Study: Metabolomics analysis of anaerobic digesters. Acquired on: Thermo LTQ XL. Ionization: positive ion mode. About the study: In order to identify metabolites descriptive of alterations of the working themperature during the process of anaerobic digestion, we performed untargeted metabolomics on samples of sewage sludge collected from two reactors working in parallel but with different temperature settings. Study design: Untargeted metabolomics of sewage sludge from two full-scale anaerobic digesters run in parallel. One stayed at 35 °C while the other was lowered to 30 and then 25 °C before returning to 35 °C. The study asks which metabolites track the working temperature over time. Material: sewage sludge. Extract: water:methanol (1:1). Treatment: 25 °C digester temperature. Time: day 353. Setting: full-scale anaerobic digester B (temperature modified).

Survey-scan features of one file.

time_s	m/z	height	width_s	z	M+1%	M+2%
1113	267.171	8.7e3	13	-	-	-
1114	117.113	1.1e4	20	-	-	-
1114	237.944	9.0e3	17	-	-	-
1115	358.367	1.1e4	5	-	-	-
1115	372.347	9.7e3	10	-	-	-
1116	207.159	1.1e4	36	-	-	-
1116	202.027	7.3e3	14	-	-	-
1118	287.117	1.2e5	35	-	-	-
1118	166.114	1.5e4	24	-	-	-
1118	184.045	9.2e3	19	-	-	-
1118	183.975	8.9e3	8	-	-	-
1119	298.994	9.4e3	9	-	-	-
1119	163.132	8.0e3	28	-	-	-
1119	195.122	7.1e3	5	-	-	-
1119	64.015	3.7e5	4	-	-	-
1119	286.120	2.2e4	20	-	-	-
1119	146.980	2.0e4	11	-	-	-
1119	200.027	1.6e4	32	-	-	-
1119	77.071	1.5e4	21	-	-	-
1119	411.321	9.2e3	12	-	-	-
1120	164.103	3.3e4	18	-	-	-
1121	114.892	8.4e3	23	-	-	-
1122	114.091	2.0e4	22	-	-	-
1123	420.280	8.5e3	13	-	-	-
1124	287.116	9.5e4	6	1	17	-
1124	112.895	2.0e4	17	-	-	-
1124	166.966	7.9e3	12	-	-	-
1125	98.975	1.6e4	5	-	-	-
1125	69.044	9.0e3	4	-	-	-
1126	77.071	1.5e4	15	-	-	-
1126	158.986	1.0e4	16	-	-	-
1126	256.951	1.0e4	19	-	-	-
1126	480.281	9.0e3	6	-	-	-
1126	219.037	8.7e3	11	-	-	-
1126	172.152	7.9e3	25	-	-	-
1127	181.028	3.0e5	74	-	-	-
1127	507.328	1.4e4	65	-	-	-
1127	261.131	9.0e3	40	-	-	-
1128	165.109	2.5e5	9	-	-	-
1128	155.154	9.2e3	13	-	-	-
1128	193.142	8.4e3	6	-	-	-
1128	213.934	7.7e3	16	-	-	-
1129	124.094	2.0e4	25	-	-	-
1130	164.114	7.6e4	4	-	-	-
1130	59.061	3.1e4	13	-	-	-
1131	256.939	1.0e4	18	-	-	-
1132	165.109	2.9e5	18	-	-	-
1132	146.094	2.3e4	5	-	-	-
1132	325.072	2.3e4	10	-	-	-
1132	286.107	2.0e4	17	-	-	-
1132	200.018	1.4e4	21	-	-	-
1132	286.123	1.3e4	15	-	-	-
1132	164.140	1.3e4	6	-	-	-
1132	411.322	9.7e3	6	-	-	-
1132	306.263	9.6e3	12	-	-	-
1132	321.958	8.4e3	5	-	-	-
1132	274.274	7.7e3	8	-	-	-
1133	140.001	3.5e5	10	-	-	-
1133	287.116	1.1e5	22	-	-	-
1133	114.091	1.9e4	21	-	-	-
1134	98.975	1.2e4	17	-	-	-
1136	65.019	7.2e3	9	-	-	-
1138	288.118	1.2e4	4	-	-	-
1138	289.113	7.6e3	13	-	-	-
1139	182.031	1.7e4	19	-	-	-
1139	112.896	1.5e4	15	-	-	-
1139	158.984	1.3e4	22	-	-	-
1139	114.892	9.0e3	15	-	-	-
1139	398.002	8.2e3	24	-	-	-
1140	146.093	2.4e4	12	-	-	-
1141	77.071	1.6e4	41	-	-	-
1142	140.001	2.8e5	9	-	-	-
1142	109.075	8.6e3	17	-	-	-
1143	256.951	8.8e3	4	-	-	-
1144	104.992	1.7e4	19	-	-	-
1144	464.306	7.4e3	8	-	-	-
1145	306.264	1.2e4	13	-	-	-
1145	195.122	8.7e3	20	-	-	-
1145	274.274	7.9e3	7	-	-	-
1145	193.143	7.5e3	14	-	-	-
1145	219.036	9.4e3	13	-	-	-
1147	164.112	7.1e4	13	-	-	-
1147	458.349	1.7e4	13	-	-	-
1147	166.114	1.5e4	15	-	-	-
1147	288.117	1.4e4	11	-	-	-
1147	158.986	1.1e4	27	-	-	-
1147	200.027	1.0e4	15	-	-	-
1148	411.321	9.7e3	20	-	-	-
1149	164.106	7.2e4	9	-	-	-
1149	286.120	1.7e4	17	-	-	-
1149	286.107	1.6e4	7	-	-	-
1149	98.975	1.3e4	20	-	-	-
1149	117.113	7.7e3	26	-	-	-
1150	256.939	1.2e4	18	-	-	-
1150	163.132	8.7e3	15	-	-	-
1150	182.947	7.5e3	10	-	-	-
1151	372.347	7.5e3	19	-	-	-
1154	105.042	1.0e4	12	-	-	-
1155	114.091	1.7e4	28	-	-	-
1155	241.050	1.1e4	6	-	-	-
1156	414.953	9.4e3	13	-	-	-
1156	100.112	8.0e3	18	-	-	-
1156	185.021	7.3e3	12	-	-	-
1156	321.958	7.2e3	4	-	-	-
1158	287.117	1.2e5	30	1	13	11
1158	325.069	1.4e4	9	-	-	-
1158	200.027	1.1e4	6	-	-	-
1159	164.106	6.5e4	10	-	-	-
1160	164.103	2.8e4	14	-	-	-
1160	166.116	9.7e3	23	-	-	-
1162	204.016	7.2e3	8	-	-	-
1163	140.001	2.5e5	9	-	-	-
1163	182.031	1.5e4	29	-	-	-
1163	220.021	7.5e3	15	-	-	-
1164	64.015	3.6e5	7	-	-	-
1164	168.122	8.8e3	23	-	-	-
1164	398.002	7.5e3	10	-	-	-
1165	109.076	8.7e3	10	-	-	-
1166	286.121	1.5e4	28	-	-	-
1166	180.950	1.1e4	9	-	-	-
1166	200.027	7.9e3	8	-	-	-
1167	325.073	1.8e4	36	-	-	-
1167	155.154	8.7e3	33	-	-	-
1168	164.107	8.0e4	15	-	-	-
1168	286.106	1.8e4	27	-	-	-
1168	463.305	1.4e4	16	-	-	-
1168	200.018	1.0e4	20	-	-	-
1169	164.104	3.3e4	29	-	-	-
1169	326.066	1.7e4	8	-	-	-
1169	104.107	1.4e4	9	-	-	-
1170	120.966	3.3e4	64	-	-	-
1171	164.113	9.2e4	12	-	-	-
1171	325.072	1.5e4	13	-	-	-
1172	165.109	3.0e5	25	-	-	-
1172	81.988	3.0e4	25	-	-	-
1172	172.152	7.5e3	4	-	-	-
1172	138.938	7.4e3	13	-	-	-
1172	140.001	2.4e5	39	-	-	-
1172	164.117	1.9e4	15	-	-	-
1172	114.091	1.7e4	11	-	-	-
1172	288.117	1.3e4	10	-	-	-
1172	225.002	8.8e3	25	-	-	-
1173	207.159	9.1e3	36	-	-	-
1173	109.076	8.9e3	5	-	-	-
1173	60.057	8.6e3	32	-	-	-
1173	182.947	7.8e3	5	-	-	-
1174	309.097	7.4e3	16	-	-	-
1175	204.141	1.3e4	17	-	-	-
1175	305.156	9.2e3	12	-	-	-
1175	200.027	9.1e3	7	-	-	-
1175	158.984	8.6e3	23	-	-	-
1175	267.171	7.6e3	30	-	-	-
1176	59.059	2.3e4	4	-	-	-
1176	286.107	1.6e4	4	-	-	-
1177	131.162	9.2e3	12	-	-	-
1177	213.934	8.4e3	20	-	-	-
1178	286.120	1.9e4	28	-	-	-
1178	164.126	1.0e4	11	-	-	-
1179	81.987	2.6e4	8	-	-	-
1180	165.109	2.8e5	9	-	-	-
1180	338.967	1.6e4	13	-	-	-
1180	193.142	8.1e3	5	-	-	-
1180	164.115	3.4e4	11	-	-	-
1180	80.993	1.1e4	24	-	-	-
1181	77.071	1.7e4	6	-	-	-
1181	326.067	1.6e4	22	-	-	-
1181	194.690	8.7e3	62	-	-	-
1182	435.251	1.4e4	5	-	-	-
1182	237.978	8.1e3	10	-	-	-
1183	192.141	5.7e4	305	-	-	-
1183	112.895	2.0e4	16	-	-	-
1183	164.119	1.7e4	14	-	-	-
1183	164.140	1.6e4	39	-	-	-
1184	268.096	3.2e4	7	-	-	-
1184	114.091	1.8e4	8	-	-	-
1184	164.100	1.7e4	27	-	-	-
1184	372.347	8.1e3	22	-	-	-
1185	146.093	2.4e4	5	-	-	-
1185	288.117	1.7e4	10	-	-	-
1185	286.106	1.5e4	20	-	-	-
1185	158.986	1.2e4	9	-	-	-
1185	330.336	7.5e3	12	-	-	-
1186	420.279	7.2e3	12	-	-	-
1187	325.073	1.7e4	10	-	-	-
1188	146.094	2.0e4	22	-	-	-
1188	194.117	7.4e3	16	-	-	-
1190	165.109	2.4e5	4	-	-	-
1190	204.141	1.1e4	28	-	-	-
1190	411.321	1.0e4	17	-	-	-
1190	358.367	8.9e3	28	-	-	-
1191	176.139	1.2e4	13	-	-	-
1191	155.154	8.9e3	49	-	-	-
1191	278.955	8.5e3	6	-	-	-
1192	325.073	2.1e4	29	-	-	-
1192	164.092	9.1e3	6	-	-	-
1192	109.076	8.1e3	16	-	-	-
1193	79.991	7.3e3	11	-	-	-
1194	81.988	3.2e4	22	-	-	-
1194	288.117	1.4e4	17	-	-	-
1194	507.328	9.8e3	30	-	-	-
1194	167.110	9.4e3	15	-	-	-
1196	59.060	3.8e4	4	-	-	-
1196	222.005	1.6e4	76	-	-	-
1196	274.274	1.0e4	18	-	-	-
1196	243.287	8.6e3	8	-	-	-
1196	199.180	8.6e3	29	-	-	-
1196	261.131	7.1e3	20	-	-	-
1197	164.106	7.3e4	23	-	-	-
1197	59.061	2.1e4	5	-	-	-
1197	104.107	9.7e3	14	-	-	-
1198	268.098	2.1e4	9	1	27	-
1198	60.057	1.1e4	21	-	-	-
1198	98.975	9.8e3	15	-	-	-
1198	326.066	2.1e4	32	-	-	-
1198	212.086	1.0e4	11	-	-	-
1198	166.116	1.0e4	33	-	-	-
1198	69.044	9.2e3	6	-	-	-
1199	268.103	1.7e4	27	-	-	-
1199	81.044	1.0e4	15	-	-	-
1199	199.001	8.3e3	28	-	-	-
1199	139.990	7.5e3	23	-	-	-
1200	256.939	9.7e3	18	-	-	-
1200	213.934	7.6e3	21	-	-	-
1201	364.091	2.6e4	42	-	-	-
1202	138.938	1.0e4	41	-	-	-
1203	164.113	7.4e4	48	-	-	-
1203	112.896	1.5e4	11	-	-	-
1203	109.076	7.6e3	34	-	-	-
1204	144.982	4.0e4	19	-	-	-
1204	172.152	7.8e3	19	-	-	-
1205	181.028	2.4e5	102	-	-	-
1205	83.060	9.6e3	58	-	-	-
1205	309.098	7.4e3	11	-	-	-
1206	286.106	1.6e4	24	-	-	-
1206	98.975	1.0e4	10	-	-	-
1206	164.107	7.9e4	6	-	-	-
1207	64.015	3.6e5	13	-	-	-
1207	242.087	2.0e4	13	-	-	-
1207	208.990	1.8e4	12	-	-	-
1207	141.005	1.0e4	23	-	-	-
1207	184.045	7.8e3	9	-	-	-
1208	165.109	3.0e5	9	-	-	-
1208	218.033	4.4e4	47	-	-	-
1208	104.107	9.1e3	14	-	-	-
1208	286.128	8.0e3	8	-	-	-
1208	198.950	8.0e3	4	-	-	-
1208	193.143	7.7e3	32	-	-	-
1209	81.988	3.2e4	16	-	-	-
1209	358.367	8.2e3	22	-	-	-
1209	200.019	8.0e3	13	-	-	-
1210	286.107	1.9e4	23	-	-	-
1210	164.094	9.7e3	17	-	-	-
1212	146.094	1.5e4	14	-	-	-
1212	120.966	1.2e4	5	-	-	-
1212	164.122	1.1e4	5	-	-	-
1213	207.159	1.1e4	32	-	-	-
1214	164.113	4.6e4	6	-	-	-
1214	449.217	7.2e3	11	-	-	-
1215	164.106	4.5e4	4	-	-	-
1216	268.097	2.0e4	15	-	-	-
1216	305.087	7.4e3	11	-	-	-
1216	158.985	1.0e4	60	-	-	-
1216	124.086	9.8e3	31	-	-	-
1216	306.263	9.7e3	25	-	-	-
1217	256.939	7.6e3	6	-	-	-
1218	164.116	2.8e4	16	-	-	-
1219	124.095	8.7e3	8	-	-	-
1220	164.106	6.5e4	12	-	-	-
1222	166.106	1.9e5	324	-	-	-
1222	372.347	7.5e3	9	-	-	-
1223	165.109	3.2e5	14	-	-	-
1223	150.094	1.5e4	52	-	-	-
1223	105.042	1.1e4	7	-	-	-
1223	278.955	8.6e3	13	-	-	-
1224	325.072	1.7e4	8	-	-	-
1224	164.079	1.6e4	32	-	-	-
1225	81.044	7.4e3	9	-	-	-
1225	81.987	2.7e4	30	-	-	-
1225	286.098	8.2e3	8	-	-	-
1225	114.893	7.8e3	27	-	-	-
1226	338.967	8.6e3	34	-	-	-
1227	140.001	2.0e5	27	-	-	-
1227	200.019	8.1e3	8	-	-	-
1228	118.086	2.3e4	12	-	-	-
1229	268.103	1.8e4	41	-	-	-
1230	144.982	3.5e4	68	-	-	-
1232	64.015	3.2e5	8	-	-	-
1232	194.689	7.5e3	6	-	-	-
1234	165.109	3.2e5	9	-	-	-
1234	166.116	1.2e4	8	-	-	-
1234	164.101	1.8e4	9	-	-	-
1236	178.125	2.7e4	53	-	-	-
1236	112.896	1.5e4	23	-	-	-
1236	330.337	7.9e3	16	-	-	-
1237	164.101	1.9e4	4	-	-	-
1237	155.154	9.1e3	13	-	-	-
1238	165.109	3.1e5	5	-	-	-
1238	164.140	1.1e4	5	-	-	-
1239	164.095	1.4e4	7	-	-	-
1239	164.126	9.0e3	22	-	-	-
1240	87.091	7.2e3	6	-	-	-
1241	164.107	9.9e4	9	-	-	-
1241	59.061	3.0e4	5	-	-	-
1241	286.106	2.4e4	8	-	-	-
1241	286.098	8.1e3	10	-	-	-
1241	286.128	7.8e3	12	-	-	-
1243	181.979	7.2e3	13	-	-	-
1243	372.346	7.2e3	8	-	-	-
1243	83.060	8.3e3	10	-	-	-
1244	288.117	1.5e4	35	-	-	-
1244	240.999	8.8e3	11	-	-	-
1245	289.113	1.3e4	55	-	-	-
1245	117.113	7.8e3	14	-	-	-
1245	309.099	7.0e3	15	-	-	-
1246	286.120	2.5e4	22	-	-	-
1246	146.094	1.9e4	13	-	-	-
1246	164.094	1.2e4	11	-	-	-
1246	164.125	1.1e4	6	-	-	-
1246	354.941	1.1e4	18	-	-	-
1246	151.096	1.0e4	68	-	-	-
1246	164.128	9.1e3	15	-	-	-
1246	95.060	8.1e3	11	-	-	-
1246	306.263	7.5e3	14	-	-	-
1247	268.097	3.0e4	5	-	-	-
1247	286.106	1.9e4	11	-	-	-
1247	104.107	1.0e4	41	-	-	-
1247	261.130	9.9e3	6	-	-	-
1248	81.987	2.5e4	13	-	-	-
1248	382.028	1.0e4	10	-	-	-
1249	80.993	8.7e3	4	-	-	-
1250	326.067	1.4e4	22	-	-	-
1250	398.004	1.2e4	8	-	-	-
1250	243.287	7.5e3	41	-	-	-
1251	64.015	3.4e5	15	-	-	-
1251	325.073	2.1e4	65	-	-	-
1251	164.118	2.1e4	13	-	-	-
1254	326.068	1.7e4	9	-	-	-
1254	131.162	1.1e4	61	-	-	-
1254	105.042	9.4e3	6	-	-	-
1254	114.892	9.1e3	11	-	-	-
1254	139.991	7.3e3	31	-	-	-
1255	64.015	3.3e5	3	-	-	-
1255	268.097	3.1e4	4	-	-	-
1255	288.117	1.4e4	12	-	-	-
1255	83.060	1.1e4	59	-	-	-
1255	222.152	7.3e3	7	-	-	-
1256	101.071	6.1e4	52	-	-	-
1256	114.091	1.8e4	13	-	-	-
1257	117.113	1.5e4	21	-	-	-
1257	370.295	1.5e4	41	-	-	-
1258	164.107	8.1e4	12	-	-	-
1258	286.120	2.3e4	30	-	-	-
1258	146.093	1.8e4	13	-	-	-
1258	60.057	9.9e3	16	-	-	-
1259	286.106	2.2e4	5	-	-	-
1260	287.116	1.5e5	106	-	-	-
1260	114.091	1.4e4	22	-	-	-
1261	124.094	1.7e4	30	-	-	-
1261	112.896	1.5e4	14	-	-	-
1261	158.153	7.9e3	5	-	-	-
1261	74.096	1.1e5	53	-	-	-
1261	330.336	9.4e3	13	-	-	-
1262	79.990	9.9e3	21	-	-	-
1262	222.005	8.9e3	20	-	-	-
1263	164.140	1.3e4	13	-	-	-
1264	241.049	9.1e3	23	-	-	-
1264	117.113	7.4e3	5	-	-	-
1265	164.079	1.4e4	17	-	-	-
1265	61.047	1.0e4	14	-	-	-
1265	80.993	8.0e3	9	-	-	-
1266	81.988	2.3e4	23	-	-	-
1267	98.975	7.8e3	10	-	-	-
1268	288.117	1.4e4	20	-	-	-
1268	164.123	1.1e4	27	-	-	-
1269	153.090	9.8e3	11	-	-	-
1270	204.141	1.7e4	31	-	-	-
1270	306.263	1.1e4	24	-	-	-
1270	168.122	7.8e3	7	-	-	-
1271	165.109	3.3e5	15	-	-	-
1272	507.328	9.8e3	51	-	-	-
1275	286.107	2.2e4	25	-	-	-
1275	124.086	1.6e4	4	-	-	-
1275	256.973	1.1e4	22	-	-	-
1275	286.098	9.1e3	4	-	-	-
1275	370.331	8.5e3	18	-	-	-
1275	222.005	8.4e3	7	-	-	-
1277	288.117	1.4e4	21	-	-	-
1277	204.141	1.3e4	7	-	-	-
1278	406.202	9.1e3	29	-	-	-
1279	165.109	3.6e5	11	-	-	-
1279	140.001	1.3e5	5	-	-	-
1279	183.047	2.0e4	8	-	-	-
1279	480.281	7.8e3	8	-	-	-
1279	223.005	7.7e3	19	-	-	-
1279	158.985	7.5e3	22	-	-	-
1279	435.250	1.4e4	20	-	-	-
1279	398.001	1.4e4	55	-	-	-
1280	124.095	1.3e4	11	-	-	-
1280	77.071	1.1e4	108	-	-	-
1281	256.973	8.2e3	11	-	-	-
